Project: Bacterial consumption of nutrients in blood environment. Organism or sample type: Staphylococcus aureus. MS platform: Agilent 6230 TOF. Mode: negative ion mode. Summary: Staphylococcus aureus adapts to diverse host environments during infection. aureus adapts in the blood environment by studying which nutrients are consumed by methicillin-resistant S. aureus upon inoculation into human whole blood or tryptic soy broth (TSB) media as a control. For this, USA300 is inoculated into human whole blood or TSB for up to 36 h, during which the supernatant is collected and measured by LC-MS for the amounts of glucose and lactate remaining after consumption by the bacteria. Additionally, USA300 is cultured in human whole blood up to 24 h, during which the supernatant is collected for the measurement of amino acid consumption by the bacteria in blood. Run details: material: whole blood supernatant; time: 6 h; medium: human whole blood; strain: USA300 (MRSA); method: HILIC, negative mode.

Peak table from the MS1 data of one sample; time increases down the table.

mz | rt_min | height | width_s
245.031 | 4.10 | 6.8e3 | 10
911.531 | 4.10 | 6.1e3 | 33
914.512 | 4.10 | 5.9e3 | 36
549.166 | 4.12 | 2.6e4 | 14
278.113 | 4.12 | 2.0e4 | 43
264.939 | 4.12 | 1.2e4 | 20
238.925 | 4.12 | 1.2e4 | 25
1022.494 | 4.12 | 1.1e4 | 19
963.529 | 4.12 | 8.0e3 | 35
901.507 | 4.12 | 6.2e3 | 32
489.129 | 4.12 | 6.1e3 | 32
514.323 | 4.13 | 2.8e4 | 12
601.138 | 4.13 | 1.1e4 | 14
617.154 | 4.13 | 1.0e4 | 12
280.108 | 4.13 | 8.6e3 | 33
243.039 | 4.13 | 7.9e3 | 11
503.156 | 4.13 | 7.2e3 | 13
426.173 | 4.13 | 6.0e3 | 15
222.050 | 4.15 | 2.7e4 | 62
282.999 | 4.15 | 1.3e4 | 13
222.948 | 4.15 | 9.8e3 | 7
189.005 | 4.15 | 9.6e3 | 11
369.108 | 4.15 | 6.4e3 | 7
607.129 | 4.15 | 6.0e3 | 13
880.551 | 4.17 | 1.0e4 | 38
135.025 | 4.17 | 9.1e3 | 57
634.328 | 4.18 | 1.4e4 | 32
224.047 | 4.18 | 1.2e4 | 55
187.011 | 4.18 | 1.1e4 | 18
129.018 | 4.18 | 7.7e3 | 73
254.955 | 4.18 | 7.4e3 | 14
800.542 | 4.20 | 1.5e4 | 32
978.511 | 4.20 | 6.0e3 | 37
158.990 | 4.22 | 2.6e4 | 141
275.939 | 4.22 | 8.6e3 | 10
868.544 | 4.22 | 6.8e3 | 43
356.900 | 4.22 | 6.4e3 | 11
244.012 | 4.23 | 2.1e4 | 11
246.007 | 4.23 | 1.9e4 | 11
886.528 | 4.23 | 1.5e4 | 43
293.913 | 4.23 | 1.3e4 | 8
133.946 | 4.23 | 7.3e3 | 15
838.593 | 4.23 | 6.0e3 | 39
633.324 | 4.25 | 3.3e4 | 31
89.024 | 4.25 | 2.7e4 | 99
918.541 | 4.25 | 1.1e4 | 28
256.934 | 4.25 | 9.8e3 | 17
910.524 | 4.25 | 7.6e3 | 36
257.049 | 4.25 | 6.7e3 | 10
267.116 | 4.25 | 6.4e3 | 11
379.158 | 4.25 | 5.9e3 | 27
877.507 | 4.27 | 7.2e3 | 45
944.489 | 4.27 | 6.2e3 | 44
852.571 | 4.28 | 2.9e4 | 36
819.544 | 4.28 | 2.3e4 | 42
293.917 | 4.28 | 9.4e3 | 5
920.553 | 4.28 | 9.1e3 | 35
245.030 | 4.28 | 8.9e3 | 51
162.964 | 4.28 | 6.3e3 | 24
892.531 | 4.28 | 5.9e3 | 25
269.129 | 4.30 | 2.4e4 | 98
217.025 | 4.30 | 1.2e4 | 11
1037.991 | 4.30 | 8.3e3 | 9
277.904 | 4.30 | 6.6e3 | 28
892.521 | 4.30 | 5.9e3 | 13
348.167 | 4.32 | 1.5e4 | 44
1023.499 | 4.32 | 8.4e3 | 40
350.162 | 4.33 | 6.7e3 | 32
289.138 | 4.33 | 6.4e3 | 20
225.055 | 4.33 | 6.0e3 | 27
912.519 | 4.35 | 9.7e3 | 47
810.563 | 4.35 | 6.5e3 | 38
970.494 | 4.35 | 6.2e3 | 31
954.512 | 4.37 | 9.1e3 | 43
391.182 | 4.37 | 6.2e3 | 14
953.511 | 4.38 | 6.6e3 | 35
962.528 | 4.40 | 1.3e4 | 34
887.533 | 4.40 | 1.2e4 | 43
90.129 | 4.40 | 8.8e3 | 10
190.066 | 4.40 | 8.5e3 | 9
1038.006 | 4.40 | 7.9e3 | 8
525.232 | 4.40 | 6.4e3 | 15
845.560 | 4.42 | 8.9e3 | 40
874.501 | 4.42 | 6.3e3 | 11
980.506 | 4.42 | 5.9e3 | 38
190.070 | 4.43 | 1.1e4 | 10
514.323 | 4.47 | 2.4e4 | 10
229.997 | 4.47 | 2.0e4 | 9
132.012 | 4.47 | 1.9e4 | 9
565.320 | 4.47 | 9.8e3 | 11
964.541 | 4.47 | 9.0e3 | 38
888.539 | 4.47 | 8.3e3 | 57
127.987 | 4.47 | 6.4e3 | 62
896.559 | 4.48 | 2.0e4 | 37
189.007 | 4.48 | 6.8e3 | 6
276.917 | 4.50 | 2.0e4 | 6
124.985 | 4.50 | 1.2e4 | 11
216.023 | 4.50 | 9.4e3 | 47
188.091 | 4.50 | 6.6e3 | 27
812.576 | 4.50 | 6.3e3 | 47
151.050 | 4.52 | 2.5e4 | 62
358.195 | 4.52 | 8.7e3 | 18
120.037 | 4.52 | 8.3e3 | 92
955.518 | 4.52 | 7.1e3 | 43
289.134 | 4.52 | 6.0e3 | 16
854.570 | 4.53 | 3.0e4 | 40
820.551 | 4.53 | 1.8e4 | 54
442.182 | 4.53 | 1.0e4 | 23
356.911 | 4.53 | 7.9e3 | 15
990.520 | 4.53 | 7.0e3 | 33
846.563 | 4.53 | 6.0e3 | 45
860.517 | 4.55 | 2.4e4 | 37
922.549 | 4.55 | 9.9e3 | 38
137.006 | 4.55 | 8.5e3 | 19
793.533 | 4.57 | 2.9e4 | 37
938.530 | 4.57 | 2.5e4 | 37
159.064 | 4.57 | 1.7e4 | 78
283.004 | 4.57 | 1.6e4 | 55
259.125 | 4.57 | 7.2e3 | 46
189.003 | 4.57 | 6.8e3 | 17
235.962 | 4.57 | 6.8e3 | 9
129.020 | 4.57 | 6.7e3 | 12
1007.523 | 4.57 | 6.4e3 | 33
928.506 | 4.58 | 1.4e4 | 38
930.511 | 4.58 | 8.7e3 | 40
279.074 | 4.60 | 1.3e4 | 19
996.489 | 4.60 | 8.8e3 | 39
1038.004 | 4.60 | 8.7e3 | 13
794.532 | 4.62 | 3.0e4 | 41
219.007 | 4.62 | 7.0e3 | 13
776.541 | 4.62 | 6.2e3 | 40
872.558 | 4.63 | 1.6e4 | 43
259.042 | 4.63 | 8.5e3 | 68
929.511 | 4.63 | 8.4e3 | 36
940.540 | 4.63 | 8.3e3 | 47
796.541 | 4.63 | 7.0e3 | 39
1094.477 | 4.65 | 1.1e4 | 11
1138.440 | 4.65 | 6.3e3 | 12
111.864 | 4.67 | 1.3e4 | 27
217.023 | 4.67 | 1.2e4 | 17
231.989 | 4.67 | 1.1e4 | 13
1006.519 | 4.67 | 1.0e4 | 40
1116.460 | 4.67 | 8.4e3 | 11
327.173 | 4.67 | 7.4e3 | 7
863.527 | 4.67 | 6.8e3 | 47
101.967 | 4.67 | 6.5e3 | 77
407.172 | 4.67 | 6.4e3 | 10
294.924 | 4.68 | 1.3e4 | 5
856.583 | 4.68 | 8.7e3 | 49
302.072 | 4.68 | 7.9e3 | 22
113.606 | 4.68 | 6.2e3 | 6
138.018 | 4.70 | 1.4e4 | 151
795.535 | 4.70 | 1.4e4 | 41
426.184 | 4.70 | 1.3e4 | 29
898.575 | 4.70 | 8.7e3 | 57
300.066 | 4.72 | 2.3e4 | 62
174.970 | 4.72 | 7.0e3 | 7
311.038 | 4.73 | 2.6e4 | 15
821.558 | 4.73 | 7.5e3 | 64
226.046 | 4.73 | 6.9e3 | 11
873.564 | 4.73 | 6.9e3 | 45
102.957 | 4.75 | 3.3e4 | 93
276.933 | 4.75 | 2.1e4 | 13
267.008 | 4.75 | 1.3e4 | 14
186.003 | 4.77 | 1.4e4 | 47
164.956 | 4.77 | 1.1e4 | 117
400.908 | 4.77 | 7.7e3 | 55
336.928 | 4.78 | 2.5e4 | 52
198.921 | 4.78 | 1.1e4 | 26
99.970 | 4.78 | 1.0e4 | 78
172.949 | 4.78 | 8.0e3 | 51
362.957 | 4.78 | 7.0e3 | 29
297.016 | 4.80 | 1.3e4 | 9
187.007 | 4.80 | 1.1e4 | 93
162.959 | 4.80 | 6.7e3 | 24
338.919 | 4.80 | 6.5e3 | 47
254.961 | 4.82 | 2.7e4 | 54
170.944 | 4.82 | 2.0e4 | 59
334.933 | 4.82 | 1.8e4 | 40
224.040 | 4.82 | 9.2e3 | 10
306.918 | 4.82 | 6.8e3 | 18
189.000 | 4.82 | 6.7e3 | 5
294.071 | 4.82 | 6.2e3 | 23
162.956 | 4.82 | 6.1e3 | 21
160.960 | 4.83 | 1.2e4 | 41
351.064 | 4.83 | 7.8e3 | 6
830.588 | 4.85 | 2.6e4 | 56
218.961 | 4.85 | 1.6e4 | 45
256.952 | 4.85 | 1.5e4 | 25
243.033 | 4.85 | 1.1e4 | 45
104.954 | 4.85 | 1.1e4 | 105
356.916 | 4.85 | 9.0e3 | 43
147.972 | 4.85 | 8.8e3 | 87
88.004 | 4.85 | 8.3e3 | 103
219.004 | 4.85 | 7.3e3 | 14
242.092 | 4.85 | 7.1e3 | 7
806.576 | 4.85 | 6.2e3 | 35
374.906 | 4.85 | 6.0e3 | 28
242.031 | 4.87 | 1.1e4 | 6
111.860 | 4.88 | 1.3e4 | 7
